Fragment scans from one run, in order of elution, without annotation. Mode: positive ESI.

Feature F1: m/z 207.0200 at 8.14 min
(115.964,1.00)|(116.972,0.06)|
(133.975,0.43)|(156.991,0.05)|
(165.991,0.07)|(184.002,0.11)

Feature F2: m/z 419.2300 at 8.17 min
(130.964,0.17)|(131.000,0.09)|
(148.975,0.18)|(158.996,0.06)|
(166.985,1.00)|(173.011,0.07)|
(191.022,0.57)|(203.020,0.06)|
(205.037,0.62)|(217.037,0.16)|
(218.045,0.06)|(219.053,0.48)|
(373.223,0.06)|(419.231,0.09)

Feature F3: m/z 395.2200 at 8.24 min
(116.972,0.46)|(116.985,0.28)|
(145.016,0.23)|(158.995,0.39)|
(173.011,0.63)|(174.990,0.79)|
(177.006,0.49)|(185.011,0.22)|
(187.027,0.24)|(189.006,0.87)|
(203.021,0.28)|(313.167,0.40)|
(331.178,1.00)|(349.189,0.50)

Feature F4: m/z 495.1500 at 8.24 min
(57.935,0.42)|(116.972,0.44)|
(254.926,0.70)|(258.920,0.49)|
(260.937,0.42)|(268.942,0.70)|
(272.936,1.00)|(282.955,0.39)|
(286.952,0.55)|(290.948,0.39)|
(298.951,0.38)|(300.967,0.56)|
(312.159,0.82)|(409.062,0.36)

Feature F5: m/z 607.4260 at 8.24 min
(55.935,1.00)|(71.930,0.30)|
(72.937,0.81)|(73.945,0.27)|
(90.948,0.87)|(113.976,0.56)|
(128.963,0.27)|(129.971,0.50)|
(131.987,0.78)|(151.977,0.54)|
(185.998,0.33)|(188.013,0.32)|
(310.159,0.97)|(329.178,0.49)

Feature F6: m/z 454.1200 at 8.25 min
(57.935,0.48)|(116.972,0.47)|
(129.992,0.41)|(153.992,0.54)|
(157.016,0.46)|(254.926,0.54)|
(258.921,0.65)|(268.941,0.80)|
(272.936,1.00)|(282.957,0.46)|
(286.952,0.62)|(300.967,0.49)|
(302.948,0.40)|(312.159,0.92)

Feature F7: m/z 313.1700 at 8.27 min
(116.985,0.42)|(131.000,0.39)|
(143.000,0.31)|(145.016,0.32)|
(157.016,0.19)|(158.995,0.23)|
(173.011,0.50)|(174.990,0.97)|
(177.006,0.39)|(185.011,0.19)|
(189.006,1.00)|(203.022,0.21)|
(218.869,0.20)|(308.900,0.39)

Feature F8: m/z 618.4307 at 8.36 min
(55.935,0.33)|(72.937,0.26)|
(90.948,0.24)|(113.976,0.18)|
(129.971,0.22)|(151.977,0.38)|
(238.066,0.33)|(251.072,0.34)|
(252.080,0.37)|(256.076,0.42)|
(269.083,0.29)|(270.092,0.24)|
(334.159,0.33)|(336.175,1.00)

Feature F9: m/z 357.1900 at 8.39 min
(57.935,0.08)|(69.891,0.05)|
(86.096,0.07)|(100.063,0.05)|
(115.964,1.00)|(133.975,0.37)|
(148.842,0.06)|(184.074,0.72)|
(234.879,0.05)|(264.269,0.42)

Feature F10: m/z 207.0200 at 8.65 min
(115.964,1.00)|(116.972,0.05)|
(133.975,0.38)|(156.991,0.04)|
(165.991,0.06)|(184.002,0.11)

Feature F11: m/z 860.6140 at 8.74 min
(85.028,0.04)|(86.097,0.05)|
(184.073,0.40)|(245.123,0.04)|
(252.269,0.16)|(264.269,1.00)|
(265.273,0.04)|(272.257,0.04)|
(282.279,0.04)|(506.490,0.03)|
(518.495,0.13)|(520.512,0.04)|
(553.328,0.03)|(713.456,0.04)

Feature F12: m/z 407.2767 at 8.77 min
(68.918,0.03)|(68.922,0.03)|
(126.055,0.14)|(196.960,0.04)|
(281.173,0.16)|(335.168,0.04)|
(407.277,1.00)

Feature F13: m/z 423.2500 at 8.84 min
(116.972,0.33)|(116.985,0.25)|
(145.016,0.26)|(158.995,0.37)|
(173.011,0.59)|(174.990,0.76)|
(177.006,0.50)|(185.011,0.27)|
(187.027,0.24)|(189.006,1.00)|
(203.021,0.38)|(341.199,0.43)|
(359.210,0.96)|(377.220,0.43)

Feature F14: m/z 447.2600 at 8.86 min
(130.964,0.22)|(131.000,0.22)|
(145.016,0.08)|(148.975,0.19)|
(158.995,0.08)|(166.985,1.00)|
(173.010,0.14)|(191.021,0.66)|
(203.021,0.08)|(205.037,0.70)|
(217.038,0.14)|(218.045,0.14)|
(219.053,0.49)|(447.261,0.15)

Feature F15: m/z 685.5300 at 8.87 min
(131.000,0.51)|(145.016,0.15)|
(158.995,0.43)|(166.985,1.00)|
(173.010,0.48)|(187.027,0.30)|
(191.021,0.87)|(203.022,0.31)|
(205.037,0.78)|(217.038,0.34)|
(218.045,0.14)|(219.053,0.58)|
(370.239,0.35)|(685.530,0.93)

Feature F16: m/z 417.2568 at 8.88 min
(55.034,0.03)|(62.926,0.04)|
(74.876,0.04)|(80.988,0.03)|
(114.074,0.04)|(115.964,0.06)|
(133.975,0.05)|(351.200,0.19)|
(353.214,0.23)|(371.225,1.00)|
(372.228,0.07)|(403.216,0.59)|
(404.218,0.05)

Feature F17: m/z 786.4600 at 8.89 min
(86.097,0.13)|(125.000,0.05)|
(184.074,1.00)|(185.077,0.16)

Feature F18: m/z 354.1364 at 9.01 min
(71.086,0.06)|(72.938,0.06)|
(113.964,0.05)|(156.995,0.54)|
(172.990,0.06)|(175.005,0.70)|
(198.022,0.05)|(217.999,0.10)|
(218.995,1.00)|(219.998,0.05)|
(237.006,0.17)|(242.012,0.13)|
(308.899,0.05)|(331.120,0.21)

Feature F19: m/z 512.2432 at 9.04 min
(75.044,0.04)|(155.987,0.03)|
(158.906,0.03)|(216.008,0.03)|
(241.986,0.04)|(259.998,1.00)|
(260.999,0.10)|(354.114,0.04)|
(372.124,0.28)|(373.126,0.04)

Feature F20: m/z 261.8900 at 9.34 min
(59.050,1.00)|(172.101,0.98)

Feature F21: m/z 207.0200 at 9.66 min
(115.964,1.00)|(116.973,0.07)|
(133.975,0.36)|(156.991,0.04)|
(165.114,0.05)|(165.991,0.07)|
(184.001,0.12)

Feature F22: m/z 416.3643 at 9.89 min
(88.018,0.05)|(150.068,0.15)|
(151.076,1.00)|(152.082,0.08)|
(177.092,0.08)|(191.107,0.30)|
(303.783,0.06)|(416.364,0.71)

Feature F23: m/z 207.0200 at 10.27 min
(115.964,1.00)|(124.086,0.04)|
(133.975,0.41)|(148.087,0.05)|
(165.114,0.06)|(165.991,0.11)|
(184.001,0.12)

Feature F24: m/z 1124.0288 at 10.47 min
(52.931,0.05)|(93.113,0.06)|
(100.937,0.06)|(191.812,0.06)|
(560.503,0.89)|(561.505,0.11)|
(586.516,1.00)

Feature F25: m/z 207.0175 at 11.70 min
(115.964,1.00)|(116.972,0.06)|
(124.087,0.06)|(133.975,0.38)|
(148.087,0.05)|(165.114,0.06)|
(165.991,0.05)|(184.002,0.13)

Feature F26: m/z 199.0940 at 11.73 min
(72.045,0.02)|(74.097,0.11)|
(95.928,0.02)|(100.076,0.03)|
(199.095,1.00)

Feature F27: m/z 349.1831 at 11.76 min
(227.036,0.08)|(228.020,0.04)|
(229.014,0.07)|(268.062,1.00)|
(309.088,0.26)|(349.184,0.24)

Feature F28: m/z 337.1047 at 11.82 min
(116.971,0.06)|(164.949,0.08)|
(189.005,0.08)|(204.889,0.12)|
(214.875,0.09)|(218.869,0.52)|
(232.870,0.11)|(246.888,0.10)|
(272.866,0.62)|(290.877,0.63)|
(303.815,0.06)|(308.899,0.38)|
(326.913,0.07)|(337.104,1.00)

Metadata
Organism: Mus musculus
MS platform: Q Exactive
Preparation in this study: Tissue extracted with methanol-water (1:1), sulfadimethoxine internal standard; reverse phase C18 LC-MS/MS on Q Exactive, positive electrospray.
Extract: methanol-water (1:1)
Material: jejunum
Method: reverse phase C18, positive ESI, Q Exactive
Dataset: ABX 3D Mouse Plates 1-16
MassIVE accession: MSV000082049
